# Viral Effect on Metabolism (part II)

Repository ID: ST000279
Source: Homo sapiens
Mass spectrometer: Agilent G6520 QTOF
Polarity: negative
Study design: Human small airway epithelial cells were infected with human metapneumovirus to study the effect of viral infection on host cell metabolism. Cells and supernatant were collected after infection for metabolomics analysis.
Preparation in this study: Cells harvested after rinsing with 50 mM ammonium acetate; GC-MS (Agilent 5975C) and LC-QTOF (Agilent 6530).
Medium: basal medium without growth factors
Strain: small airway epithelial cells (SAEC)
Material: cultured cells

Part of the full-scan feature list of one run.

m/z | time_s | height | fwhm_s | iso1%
728.531 | 139 | 1.4e3 | 7 | -
906.586 | 139 | 1.2e3 | 10 | -
365.111 | 139 | 1.1e3 | 6 | -
116.999 | 139 | 1.0e3 | 54 | -
684.601 | 140 | 2.2e3 | 10 | 46
183.007 | 140 | 1.8e3 | 22 | -
168.967 | 140 | 1.6e3 | 4 | -
127.000 | 140 | 1.5e3 | 13 | -
205.053 | 140 | 1.4e3 | 12 | -
156.947 | 140 | 1.4e3 | 11 | -
351.094 | 140 | 1.3e3 | 5 | -
271.028 | 140 | 1.1e3 | 7 | -
827.528 | 140 | 1.0e3 | 6 | -
237.092 | 141 | 2.6e3 | 18 | -
253.021 | 141 | 2.6e3 | 7 | -
173.957 | 141 | 2.0e3 | 7 | -
756.547 | 141 | 1.4e3 | 7 | -
291.102 | 141 | 1.3e3 | 8 | -
866.010 | 141 | 1.2e3 | 16 | -
261.059 | 141 | 1.2e3 | 7 | -
1010.025 | 141 | 1.1e3 | 13 | -
306.999 | 141 | 1.0e3 | 6 | -
840.011 | 141 | 9.4e2 | 8 | -
827.985 | 141 | 9.3e2 | 11 | -
323.217 | 141 | 9.2e2 | 15 | -
325.184 | 142 | 3.0e3 | 13 | -
867.002 | 142 | 2.8e3 | 10 | 26
265.146 | 142 | 2.3e3 | 6 | -
137.028 | 142 | 2.2e3 | 10 | -
129.091 | 142 | 2.2e3 | 34 | -
339.201 | 142 | 1.9e3 | 10 | -
866.004 | 142 | 1.5e3 | 13 | -
127.003 | 142 | 1.4e3 | 14 | -
994.030 | 142 | 1.4e3 | 13 | -
257.237 | 142 | 1.3e3 | 20 | -
605.997 | 142 | 1.3e3 | 228 | -
112.985 | 142 | 1.2e3 | 12 | -
165.033 | 142 | 1.1e3 | 13 | -
1008.032 | 142 | 1.1e3 | 15 | -
297.154 | 142 | 1.1e3 | 11 | -
228.204 | 142 | 9.6e2 | 14 | -
715.974 | 143 | 3.0e3 | 9 | -
269.244 | 143 | 2.0e3 | 8 | -
826.532 | 143 | 1.8e3 | 12 | -
657.484 | 143 | 1.7e3 | 11 | 58
279.233 | 143 | 1.5e3 | 20 | -
727.993 | 143 | 1.3e3 | 12 | -
840.574 | 143 | 1.2e3 | 8 | -
693.973 | 143 | 1.1e3 | 13 | -
855.573 | 143 | 1.1e3 | 7 | -
783.003 | 143 | 1.0e3 | 9 | -
1031.976 | 143 | 1.0e3 | 14 | 81
746.530 | 144 | 2.8e3 | 7 | -
784.581 | 144 | 2.8e3 | 7 | -
814.559 | 144 | 2.4e3 | 5 | 46
757.556 | 144 | 2.2e3 | 9 | -
685.517 | 144 | 1.9e3 | 8 | -
732.520 | 144 | 1.6e3 | 8 | -
659.502 | 144 | 1.5e3 | 5 | -
771.569 | 144 | 1.4e3 | 4 | -
669.448 | 144 | 1.4e3 | 10 | -
642.485 | 144 | 1.3e3 | 10 | -
812.546 | 144 | 1.1e3 | 10 | -
767.001 | 144 | 1.0e3 | 5 | -
614.453 | 144 | 1.0e3 | 10 | -
807.994 | 144 | 1.0e3 | 43 | -
860.619 | 144 | 1.0e3 | 9 | -
774.549 | 145 | 2.8e3 | 5 | 57
554.341 | 145 | 2.7e3 | 4 | -
556.324 | 145 | 2.3e3 | 4 | -
227.107 | 145 | 2.1e3 | 3 | -
720.498 | 145 | 1.8e3 | 8 | 66
580.357 | 145 | 1.8e3 | 4 | -
540.362 | 146 | 1.3e3 | 4 | -
433.294 | 147 | 2.8e3 | 7 | -
253.074 | 148 | 2.9e3 | 107 | -
744.954 | 148 | 2.6e3 | 7 | 27
407.277 | 148 | 1.2e3 | 10 | -
269.044 | 149 | 1.1e3 | 32 | -
98.952 | 149 | 9.9e2 | 14 | -
132.937 | 149 | 9.6e2 | 30 | -
670.481 | 150 | 2.3e3 | 8 | -
1056.626 | 150 | 1.7e3 | 11 | 58
122.968 | 150 | 1.6e3 | 25 | -
1040.624 | 150 | 1.0e3 | 7 | -
1066.640 | 150 | 9.2e2 | 15 | 69
1084.657 | 151 | 1.5e3 | 14 | 53
1068.656 | 151 | 1.2e3 | 14 | -
580.961 | 151 | 1.0e3 | 6 | -
894.944 | 152 | 2.7e3 | 14 | -
660.460 | 152 | 2.4e3 | 8 | 34
644.467 | 152 | 1.8e3 | 8 | 46
1014.610 | 152 | 1.5e3 | 8 | 53
138.941 | 152 | 1.3e3 | 23 | -
194.940 | 152 | 1.2e3 | 18 | -
844.946 | 153 | 2.9e3 | 24 | 29
1042.644 | 153 | 2.7e3 | 12 | 67
265.156 | 153 | 1.9e3 | 5 | -
1058.638 | 153 | 1.1e3 | 11 | -
125.032 | 153 | 1.0e3 | 9 | -
380.975 | 154 | 2.9e3 | 71 | -
263.043 | 155 | 1.3e3 | 16 | -
339.035 | 156 | 1.1e3 | 10 | -
395.259 | 156 | 9.9e2 | 17 | -
430.973 | 157 | 2.5e3 | 36 | -
179.055 | 158 | 1.7e3 | 10 | -
365.262 | 158 | 1.2e3 | 11 | -
694.955 | 159 | 3.0e3 | 17 | -
353.049 | 159 | 2.5e3 | 6 | -
444.972 | 159 | 2.3e3 | 44 | -
818.573 | 159 | 2.1e3 | 22 | -
261.058 | 159 | 1.4e3 | 22 | -
135.971 | 159 | 1.1e3 | 15 | -
630.956 | 159 | 1.0e3 | 11 | -
347.009 | 159 | 1.0e3 | 57 | -
204.913 | 160 | 1.1e3 | 20 | -
407.272 | 160 | 9.5e2 | 9 | -
644.958 | 161 | 3.1e3 | 11 | -
820.557 | 161 | 1.3e3 | 28 | -
307.014 | 161 | 9.3e2 | 10 | -
197.060 | 162 | 2.3e3 | 6 | -
165.022 | 162 | 1.3e3 | 22 | -
407.277 | 162 | 1.2e3 | 14 | -
580.965 | 162 | 1.2e3 | 38 | -
171.007 | 162 | 1.1e3 | 32 | -
183.009 | 162 | 1.0e3 | 12 | -
659.510 | 162 | 9.3e2 | 10 | -
825.562 | 163 | 2.8e3 | 10 | 59
423.101 | 163 | 1.8e3 | 9 | -
564.398 | 163 | 1.3e3 | 10 | -
594.962 | 164 | 2.9e3 | 26 | -
821.538 | 164 | 2.9e3 | 9 | 52
793.504 | 164 | 2.6e3 | 6 | 55
506.289 | 164 | 2.4e3 | 7 | -
530.964 | 164 | 1.5e3 | 23 | -
530.294 | 164 | 1.1e3 | 7 | -
271.084 | 166 | 1.8e3 | 16 | -
1113.636 | 166 | 1.8e3 | 8 | 63
759.521 | 166 | 1.4e3 | 9 | -
562.384 | 166 | 1.2e3 | 9 | -
768.503 | 167 | 1.6e3 | 10 | -
767.487 | 168 | 2.9e3 | 10 | -
741.471 | 168 | 2.1e3 | 8 | -
480.969 | 168 | 2.1e3 | 24 | -
1087.620 | 168 | 2.1e3 | 10 | 67
778.560 | 168 | 1.0e3 | 22 | -
497.314 | 169 | 2.8e3 | 8 | 33
741.481 | 169 | 1.7e3 | 10 | -
541.340 | 169 | 1.6e3 | 9 | -
194.986 | 169 | 1.3e3 | 27 | -
534.354 | 169 | 1.1e3 | 6 | -
339.036 | 169 | 1.0e3 | 6 | -
185.153 | 169 | 9.8e2 | 9 | -
395.247 | 170 | 1.3e3 | 10 | -
707.353 | 170 | 1.3e3 | 6 | 42
135.969 | 170 | 1.3e3 | 13 | -
275.105 | 170 | 1.3e3 | 44 | -
715.470 | 171 | 1.4e3 | 8 | -
815.405 | 171 | 1.2e3 | 7 | -
494.968 | 172 | 2.4e3 | 40 | -
763.341 | 172 | 2.4e3 | 8 | 44
693.469 | 172 | 1.5e3 | 14 | -
691.453 | 172 | 1.5e3 | 17 | 53
777.555 | 173 | 1.8e3 | 20 | -
806.430 | 173 | 1.8e3 | 9 | -
767.373 | 173 | 1.7e3 | 9 | 56
506.318 | 173 | 1.4e3 | 9 | -
601.361 | 173 | 1.2e3 | 10 | -
125.011 | 173 | 1.1e3 | 24 | -
663.327 | 174 | 2.4e3 | 7 | 43
504.306 | 174 | 1.5e3 | 12 | -
557.334 | 175 | 2.7e3 | 10 | 34
1117.662 | 175 | 1.3e3 | 17 | -
433.290 | 175 | 1.1e3 | 27 | -
1089.633 | 176 | 2.8e3 | 15 | 64
680.322 | 176 | 1.7e3 | 6 | 56
316.115 | 176 | 1.5e3 | 34 | -
263.044 | 176 | 9.9e2 | 13 | -
279.039 | 177 | 1.7e3 | 25 | -
804.418 | 177 | 1.6e3 | 8 | 56
405.105 | 177 | 1.5e3 | 24 | -
530.966 | 177 | 1.1e3 | 37 | -
485.278 | 178 | 2.6e3 | 9 | -
243.062 | 178 | 1.4e3 | 36 | -
269.247 | 178 | 1.2e3 | 49 | -
844.409 | 178 | 9.8e2 | 11 | -
739.341 | 179 | 1.4e3 | 11 | 42
529.305 | 179 | 1.4e3 | 6 | -
330.979 | 180 | 2.8e3 | 80 | -
194.990 | 180 | 1.1e3 | 8 | -
131.032 | 180 | 1.0e3 | 27 | -
394.974 | 181 | 2.1e3 | 44 | -
641.249 | 181 | 1.6e3 | 9 | 39
119.136 | 181 | 1.4e3 | 13 | -
367.212 | 181 | 1.3e3 | 8 | -
395.388 | 181 | 1.3e3 | 12 | -
194.058 | 181 | 9.8e2 | 11 | -
225.080 | 182 | 2.3e3 | 91 | -
474.263 | 182 | 1.6e3 | 13 | -
421.403 | 182 | 1.0e3 | 6 | -
452.276 | 183 | 3.0e3 | 13 | -
621.279 | 183 | 9.9e2 | 7 | -
286.103 | 184 | 2.1e3 | 113 | -
381.078 | 185 | 2.1e3 | 23 | -
194.054 | 185 | 1.1e3 | 5 | -
291.101 | 185 | 9.6e2 | 12 | -
765.150 | 186 | 9.9e2 | 16 | -
393.373 | 187 | 3.1e3 | 9 | 29
792.378 | 187 | 1.8e3 | 13 | 51
667.299 | 188 | 2.1e3 | 9 | 45
439.089 | 188 | 1.3e3 | 12 | -
242.077 | 188 | 1.0e3 | 17 | -
285.047 | 189 | 2.0e3 | 13 | -
391.355 | 189 | 1.2e3 | 8 | -
344.980 | 190 | 1.7e3 | 79 | -
645.315 | 191 | 2.9e3 | 10 | 37
765.158 | 191 | 1.2e3 | 15 | -
461.044 | 191 | 1.0e3 | 51 | -
171.007 | 192 | 1.0e3 | 22 | -
407.055 | 192 | 9.8e2 | 45 | -
254.138 | 192 | 9.4e2 | 42 | -
499.136 | 193 | 1.1e3 | 10 | -
165.020 | 193 | 1.1e3 | 38 | -
744.170 | 193 | 1.1e3 | 38 | -
653.283 | 194 | 2.4e3 | 10 | 41
202.051 | 194 | 1.2e3 | 19 | -
363.322 | 194 | 1.1e3 | 15 | -
728.191 | 194 | 1.0e3 | 22 | -
291.099 | 194 | 1.0e3 | 16 | -
742.187 | 194 | 9.6e2 | 28 | -
125.013 | 194 | 9.4e2 | 6 | -
305.205 | 194 | 9.4e2 | 9 | -
521.171 | 195 | 2.2e3 | 67 | 29
339.326 | 195 | 2.1e3 | 11 | -
543.154 | 195 | 2.0e3 | 54 | -
405.107 | 195 | 1.9e3 | 28 | -
749.168 | 195 | 1.2e3 | 48 | -
706.994 | 195 | 1.1e3 | 130 | -
421.044 | 196 | 1.5e3 | 29 | -
686.232 | 196 | 1.2e3 | 45 | -
383.065 | 196 | 1.2e3 | 33 | -
401.307 | 196 | 1.0e3 | 43 | -
296.113 | 196 | 1.0e3 | 8 | -
369.110 | 196 | 9.9e2 | 43 | -
180.990 | 197 | 3.1e3 | 65 | -
617.285 | 197 | 2.5e3 | 11 | -
1069.307 | 197 | 1.4e3 | 27 | 48
194.987 | 197 | 1.4e3 | 48 | -
741.183 | 198 | 2.8e3 | 38 | -
337.309 | 198 | 2.5e3 | 11 | -
365.099 | 198 | 2.0e3 | 17 | -
244.985 | 198 | 1.3e3 | 26 | -
398.118 | 198 | 1.1e3 | 35 | -
417.035 | 198 | 1.0e3 | 46 | -
287.099 | 198 | 9.6e2 | 55 | -
639.266 | 199 | 1.3e3 | 10 | 43
242.081 | 199 | 1.0e3 | 9 | -
743.168 | 200 | 3.1e3 | 43 | -
183.016 | 200 | 1.4e3 | 27 | -
421.049 | 200 | 1.1e3 | 24 | -
355.284 | 201 | 2.1e3 | 11 | -
403.134 | 201 | 1.7e3 | 55 | -
483.130 | 202 | 1.4e3 | 38 | -
125.009 | 202 | 1.2e3 | 9 | -
274.054 | 202 | 1.2e3 | 58 | -
424.112 | 202 | 1.0e3 | 62 | -
344.116 | 203 | 1.9e3 | 40 | -
313.237 | 203 | 1.5e3 | 9 | -
765.158 | 203 | 1.1e3 | 6 | -
333.278 | 203 | 1.0e3 | 13 | -
421.043 | 203 | 9.5e2 | 35 | -
915.593 | 204 | 2.6e3 | 15 | -
439.084 | 204 | 1.3e3 | 21 | -
223.100 | 204 | 1.3e3 | 12 | -
480.973 | 204 | 1.2e3 | 9 | -
698.380 | 204 | 9.9e2 | 9 | -
447.271 | 204 | 9.8e2 | 43 | -
285.044 | 205 | 2.0e3 | 7 | -
413.131 | 205 | 1.3e3 | 7 | -
912.565 | 205 | 1.1e3 | 14 | -
913.579 | 206 | 2.7e3 | 13 | 59
909.546 | 206 | 2.3e3 | 15 | 55
325.274 | 206 | 1.2e3 | 13 | -
907.531 | 206 | 1.1e3 | 17 | 66
131.029 | 206 | 1.0e3 | 14 | -
429.302 | 207 | 1.5e3 | 9 | -
916.599 | 207 | 1.5e3 | 14 | -
476.166 | 207 | 1.2e3 | 24 | -
696.361 | 207 | 9.3e2 | 12 | -
911.560 | 208 | 2.2e3 | 14 | -
551.201 | 208 | 1.6e3 | 12 | -
899.591 | 208 | 9.6e2 | 10 | -
626.377 | 209 | 1.0e3 | 12 | -
344.124 | 210 | 2.3e3 | 11 | -
869.552 | 210 | 9.5e2 | 13 | -
318.091 | 210 | 9.3e2 | 36 | -
463.324 | 211 | 3.0e3 | 12 | 40
871.566 | 211 | 2.9e3 | 13 | 59
365.265 | 211 | 2.5e3 | 20 | 27
211.065 | 211 | 1.6e3 | 61 | -
354.245 | 211 | 1.6e3 | 13 | -
908.052 | 211 | 9.7e2 | 68 | -
625.379 | 212 | 3.0e3 | 12 | 45
299.258 | 212 | 1.8e3 | 13 | -
509.347 | 212 | 1.8e3 | 10 | 49
477.319 | 212 | 1.1e3 | 12 | -
308.189 | 213 | 1.9e3 | 12 | -
881.515 | 213 | 1.5e3 | 15 | 55
843.536 | 213 | 1.4e3 | 15 | 47
670.345 | 213 | 1.4e3 | 12 | 52
508.292 | 213 | 1.3e3 | 13 | -
663.328 | 213 | 9.9e2 | 13 | -
495.332 | 214 | 1.3e3 | 15 | 45
286.270 | 214 | 1.3e3 | 10 | -
249.151 | 214 | 1.1e3 | 9 | -
386.818 | 214 | 1.0e3 | 106 | -
820.540 | 215 | 2.4e3 | 14 | -
195.067 | 215 | 1.6e3 | 4 | -
303.231 | 215 | 1.3e3 | 10 | -
387.113 | 216 | 1.0e3 | 46 | -
271.084 | 217 | 2.6e3 | 54 | -
212.087 | 217 | 2.4e3 | 14 | -
823.555 | 217 | 1.2e3 | 21 | -
728.386 | 218 | 1.7e3 | 15 | 42
483.130 | 218 | 9.8e2 | 10 | -
136.051 | 218 | 9.8e2 | 18 | -
855.499 | 219 | 2.0e3 | 16 | -
170.079 | 219 | 1.8e3 | 34 | -
316.115 | 219 | 1.3e3 | 29 | -
387.273 | 219 | 1.0e3 | 11 | -
822.554 | 220 | 3.0e3 | 15 | -
287.101 | 220 | 1.0e3 | 18 | -
165.020 | 221 | 1.2e3 | 21 | -
352.224 | 221 | 1.2e3 | 16 | -
394.977 | 222 | 1.5e3 | 7 | -
726.375 | 222 | 1.3e3 | 14 | -
856.507 | 222 | 1.1e3 | 15 | -
510.161 | 222 | 9.9e2 | 28 | -
794.525 | 223 | 2.1e3 | 14 | -
597.347 | 223 | 1.9e3 | 13 | -
795.535 | 223 | 1.8e3 | 16 | 47
275.104 | 223 | 1.1e3 | 27 | -
433.289 | 223 | 9.3e2 | 24 | -
337.234 | 224 | 2.5e3 | 39 | 23
435.293 | 224 | 2.1e3 | 14 | 34
829.482 | 224 | 1.5e3 | 14 | 57
131.032 | 224 | 1.3e3 | 23 | -
891.574 | 224 | 1.3e3 | 10 | -
291.100 | 224 | 1.1e3 | 20 | -
803.468 | 224 | 9.3e2 | 18 | -
311.162 | 225 | 2.4e3 | 11 | -
267.231 | 225 | 2.3e3 | 15 | -
95.014 | 225 | 9.3e2 | 73 | -
494.183 | 226 | 3.0e3 | 37 | -
344.123 | 226 | 1.8e3 | 5 | -
135.971 | 226 | 1.4e3 | 16 | -
449.289 | 226 | 1.3e3 | 16 | -
277.216 | 226 | 1.0e3 | 7 | -
481.317 | 227 | 2.7e3 | 13 | 37
467.302 | 227 | 1.4e3 | 14 | -
537.318 | 227 | 1.3e3 | 15 | -
220.067 | 227 | 1.3e3 | 37 | -
700.357 | 228 | 3.1e3 | 13 | 36
538.308 | 228 | 1.9e3 | 16 | -
356.174 | 228 | 1.8e3 | 25 | -
236.094 | 228 | 1.1e3 | 10 | -
125.014 | 228 | 1.0e3 | 28 | -
121.030 | 229 | 2.6e3 | 33 | -
283.030 | 229 | 2.4e3 | 27 | 22
781.484 | 229 | 1.7e3 | 15 | 50
836.299 | 229 | 1.3e3 | 24 | -
356.219 | 229 | 1.3e3 | 6 | -
352.856 | 229 | 1.1e3 | 127 | -
807.990 | 229 | 9.3e2 | 116 | -
251.201 | 230 | 1.9e3 | 13 | -
85.030 | 230 | 1.6e3 | 40 | -
214.050 | 230 | 1.1e3 | 61 | -
101.024 | 231 | 2.8e3 | 33 | -
132.996 | 231 | 1.1e3 | 50 | -
510.155 | 231 | 9.6e2 | 14 | -
851.520 | 232 | 1.0e3 | 17 | -
533.286 | 233 | 3.1e3 | 15 | 35
242.220 | 233 | 2.2e3 | 14 | -
325.181 | 233 | 1.4e3 | 15 | -
184.059 | 233 | 1.3e3 | 15 | -
143.035 | 234 | 3.0e3 | 26 | -
210.074 | 234 | 2.6e3 | 19 | -
528.161 | 234 | 2.3e3 | 23 | -
400.112 | 234 | 1.7e3 | 25 | -
131.034 | 234 | 1.7e3 | 16 | -
342.274 | 234 | 1.5e3 | 12 | -
174.057 | 234 | 1.2e3 | 11 | -
205.054 | 235 | 1.8e3 | 59 | -
272.107 | 235 | 1.6e3 | 8 | -
531.272 | 235 | 1.4e3 | 16 | -
71.014 | 236 | 2.8e3 | 28 | -
239.124 | 236 | 1.7e3 | 15 | -
413.126 | 236 | 1.7e3 | 37 | -
357.185 | 236 | 1.5e3 | 13 | -
356.171 | 236 | 1.3e3 | 18 | -
